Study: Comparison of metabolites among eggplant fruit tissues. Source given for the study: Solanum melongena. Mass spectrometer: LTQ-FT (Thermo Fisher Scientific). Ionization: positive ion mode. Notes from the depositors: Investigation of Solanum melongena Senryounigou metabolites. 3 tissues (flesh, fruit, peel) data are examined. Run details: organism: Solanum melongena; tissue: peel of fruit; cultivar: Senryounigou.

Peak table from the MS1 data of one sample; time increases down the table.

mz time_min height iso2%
380.032 0.73 6.4e3 -
235.180 0.78 8.1e3 -
235.181 0.91 7.2e3 -
235.180 1.41 6.5e3 -
235.180 2.71 5.5e3 -
235.181 3.28 5.2e3 -
235.180 3.38 5.4e3 -
562.337 4.74 7.5e3 -
192.061 4.86 6.3e3 -
265.016 4.89 1.3e4 25
265.018 4.89 4.4e3 -
197.041 4.92 9.0e3 -
266.017 4.92 7.9e3 -
192.062 4.96 5.2e3 -
197.041 5.03 6.0e3 -
223.167 5.15 4.3e3 -
1101.702 5.24 5.2e3 31
1139.614 5.39 5.5e3 -
1139.654 5.43 3.4e4 25
1139.699 5.43 4.9e3 -
626.693 5.47 9.0e3 -
962.539 5.47 6.5e3 -
880.576 5.47 5.9e3 -
964.538 5.47 5.9e3 -
753.635 5.47 5.1e3 -
1048.500 5.47 4.9e3 -
710.655 5.51 2.2e4 35
794.616 5.51 9.6e3 88
544.730 5.55 9.2e3 -
710.751 5.55 7.4e3 -
878.578 5.55 6.2e3 -
628.692 5.58 9.5e3 -
206.884 5.58 4.9e3 -
458.770 5.62 1.9e4 -
374.809 5.62 1.5e4 -
290.847 5.62 1.5e4 -
542.731 5.62 8.8e3 -
460.768 5.62 8.4e3 -
206.886 5.65 7.4e3 -
376.038 5.84 4.4e3 -
